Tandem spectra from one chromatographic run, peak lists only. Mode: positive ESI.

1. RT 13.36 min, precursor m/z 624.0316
{"mz_values": [622.0286, 540.0040, 477.9874, 558.0139, 475.9926, 393.9685, 455.9858, 624.0323, 413.9749, 415.9710, 331.9520, 541.0050, 351.9579, 457.9810],
 "intensity_values": [1.000, 0.121, 0.048, 0.038, 0.028, 0.027, 0.024, 0.022, 0.019, 0.017, 0.015, 0.014, 0.011, 0.011]}

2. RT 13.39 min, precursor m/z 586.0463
{"mz_values": [558.0154, 586.0411, 455.9871, 475.9994, 247.9358, 129.1034, 194.0856, 318.1505, 279.0661, 317.9485, 444.0422, 343.9356, 185.9485, 195.0841],
 "intensity_values": [1.000, 0.417, 0.200, 0.197, 0.190, 0.163, 0.163, 0.158, 0.154, 0.154, 0.154, 0.149, 0.145, 0.142]}

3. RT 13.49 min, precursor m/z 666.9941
{"mz_values": [622.0258, 539.9996, 623.0247, 534.1612, 398.8412, 244.8968, 602.0099, 469.2215, 437.1206, 498.1919, 248.9761, 461.1598, 254.1559, 439.7303],
 "intensity_values": [1.000, 0.122, 0.112, 0.091, 0.083, 0.073, 0.073, 0.072, 0.070, 0.070, 0.066, 0.066, 0.065, 0.065]}

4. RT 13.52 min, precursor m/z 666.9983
{"mz_values": [622.0269, 558.0121, 365.1056, 235.1445, 603.0046, 602.0175, 394.8933, 509.2557, 623.0314, 258.9667, 423.1173, 608.0508, 487.0787, 298.1801],
 "intensity_values": [1.000, 0.146, 0.103, 0.098, 0.086, 0.080, 0.077, 0.076, 0.073, 0.071, 0.070, 0.070, 0.066, 0.065]}

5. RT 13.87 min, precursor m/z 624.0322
{"mz_values": [622.0287, 540.0046, 477.9877, 558.0155, 475.9923, 393.9693, 455.9858, 624.0323, 415.9717, 413.9754, 331.9531, 541.0081, 351.9600, 289.9424],
 "intensity_values": [1.000, 0.121, 0.049, 0.045, 0.031, 0.030, 0.027, 0.019, 0.018, 0.018, 0.017, 0.014, 0.012, 0.010]}

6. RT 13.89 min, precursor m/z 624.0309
{"mz_values": [622.0290, 540.0050, 477.9874, 558.0148, 475.9927, 393.9694, 455.9858, 331.9526, 541.0078, 624.0334, 413.9751, 415.9718, 351.9594],
 "intensity_values": [1.000, 0.117, 0.049, 0.038, 0.031, 0.030, 0.024, 0.019, 0.018, 0.017, 0.017, 0.016, 0.011]}

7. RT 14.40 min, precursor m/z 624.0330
{"mz_values": [622.0289, 540.0045, 558.0156, 477.9882, 475.9910, 393.9694, 455.9849, 624.0316, 415.9704, 413.9752, 541.0059, 331.9533, 351.9583, 289.9425],
 "intensity_values": [1.000, 0.126, 0.043, 0.041, 0.031, 0.029, 0.026, 0.021, 0.021, 0.020, 0.017, 0.015, 0.015, 0.014]}

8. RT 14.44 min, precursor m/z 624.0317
{"mz_values": [622.0284, 540.0046, 477.9867, 558.0142, 475.9922, 455.9846, 393.9693, 624.0324, 331.9512, 415.9718, 413.9772, 541.0067, 289.9420],
 "intensity_values": [1.000, 0.117, 0.048, 0.041, 0.027, 0.023, 0.022, 0.022, 0.021, 0.018, 0.017, 0.014, 0.010]}

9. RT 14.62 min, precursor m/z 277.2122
{"mz_values": [149.0225, 150.0286, 187.1476, 119.0891, 121.0348, 182.1275, 195.1313, 275.1974, 60.0516, 251.1354, 133.9740, 221.2021, 161.1277, 173.1394],
 "intensity_values": [1.000, 0.128, 0.110, 0.091, 0.053, 0.052, 0.048, 0.046, 0.045, 0.043, 0.042, 0.040, 0.039, 0.038]}

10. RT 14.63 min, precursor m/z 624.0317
{"mz_values": [622.0281, 540.0035, 477.9875, 558.0136, 475.9913, 393.9694, 455.9855, 624.0302, 415.9706, 413.9758, 541.0059, 331.9528, 289.9426, 351.9586],
 "intensity_values": [1.000, 0.127, 0.048, 0.036, 0.034, 0.027, 0.020, 0.020, 0.019, 0.019, 0.014, 0.014, 0.013, 0.010]}

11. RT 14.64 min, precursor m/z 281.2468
{"mz_values": [149.0218, 150.0250, 111.0810, 149.1316, 121.0292, 135.1120, 111.1214, 149.0524, 167.1532, 139.0108, 97.0646, 195.1147, 265.1608, 147.1149],
 "intensity_values": [1.000, 0.246, 0.127, 0.116, 0.102, 0.097, 0.083, 0.081, 0.081, 0.077, 0.076, 0.074, 0.070, 0.066]}

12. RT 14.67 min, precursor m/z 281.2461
{"mz_values": [149.0230, 150.0273, 121.0997, 152.0302, 208.8822, 171.1195, 135.1129, 109.1039, 114.0822, 139.0037, 139.1103, 182.1034, 100.1138, 142.0789],
 "intensity_values": [1.000, 0.179, 0.093, 0.091, 0.079, 0.067, 0.064, 0.062, 0.060, 0.060, 0.057, 0.057, 0.057, 0.057]}

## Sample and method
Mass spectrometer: maXis
Run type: blank
Data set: Cave Bacteria Metabolic Profiling
Repository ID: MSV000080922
